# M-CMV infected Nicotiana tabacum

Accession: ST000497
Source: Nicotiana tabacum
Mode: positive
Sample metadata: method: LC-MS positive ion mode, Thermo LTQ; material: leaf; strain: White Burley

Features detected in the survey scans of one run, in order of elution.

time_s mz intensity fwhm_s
361 957.8 1.8e4 7
361 642.4 1.6e4 1
361 387.4 1.5e4 1
361 754.6 2.3e4 3
361 371.4 1.8e4 2
362 733.7 6.4e4 2
362 916.0 4.4e4 2
362 714.4 3.9e4 3
362 449.2 3.8e4 2
362 517.2 2.3e4 2
362 764.6 1.4e4 5
362 880.9 6.8e4 4
362 732.8 3.3e4 4
362 806.6 1.9e4 3
362 843.4 1.7e4 5
362 768.7 1.4e4 3
363 890.3 6.3e4 9
363 658.3 4.5e4 3
363 963.6 1.4e4 3
363 607.7 3.2e4 3
363 666.4 1.6e4 4
363 894.5 1.6e4 6
363 950.5 1.6e4 4
363 924.7 1.5e4 6
364 295.4 3.2e4 4
364 200.4 2.9e4 3
364 834.6 2.9e4 4
364 875.8 2.8e4 4
364 303.4 2.8e4 3
364 192.2 2.3e4 4
364 914.3 2.0e4 9
364 669.7 1.8e4 3
364 810.8 1.6e4 5
364 998.7 1.5e4 5
364 893.7 1.5e4 8
364 846.4 1.4e4 3
364 638.5 3.5e4 4
364 919.8 2.0e4 4
364 896.0 1.9e4 3
364 216.4 1.9e4 3
364 883.7 1.8e4 5
364 897.7 1.8e4 3
364 643.7 1.7e4 5
364 717.9 1.7e4 4
364 668.3 1.6e4 4
364 854.8 1.5e4 6
364 857.3 1.5e4 5
364 991.0 1.5e4 3
364 609.7 1.5e4 5
364 976.6 1.4e4 5
364 642.6 1.4e4 4
364 187.1 1.4e4 4
365 849.8 6.0e4 4
365 160.3 2.5e4 13
365 767.2 2.3e4 4
365 925.7 2.2e4 2
365 898.7 1.9e4 4
365 969.9 1.9e4 6
365 951.8 1.8e4 3
365 876.8 3.8e4 4
365 852.6 3.3e4 6
365 929.7 3.3e4 3
365 887.8 3.0e4 3
365 593.6 2.9e4 2
365 210.2 2.8e4 4
365 742.6 2.5e4 6
365 209.2 2.5e4 3
365 462.2 2.4e4 3
365 857.9 2.0e4 3
365 931.5 1.9e4 4
365 820.8 1.7e4 4
365 817.8 1.7e4 4
365 788.2 1.5e4 3
365 388.3 1.5e4 4
365 207.1 1.4e4 5
365 848.7 5.9e4 5
365 851.6 3.2e4 4
365 206.1 3.0e4 4
365 856.5 2.5e4 4
365 640.6 2.4e4 4
365 859.8 2.4e4 3
365 915.6 2.2e4 3
365 969.6 2.2e4 5
365 669.4 2.0e4 4
365 628.2 1.8e4 4
365 748.8 1.8e4 3
366 889.7 3.1e4 2
366 407.7 2.6e4 4
366 859.0 2.6e4 3
366 829.7 2.3e4 4
366 816.7 2.0e4 2
366 921.0 2.0e4 3
366 716.4 1.8e4 4
366 606.4 1.6e4 4
366 954.8 1.4e4 6
366 718.6 1.4e4 4
366 426.2 2.0e4 3
366 774.5 2.0e4 3
366 696.3 1.8e4 5
366 698.2 1.8e4 1
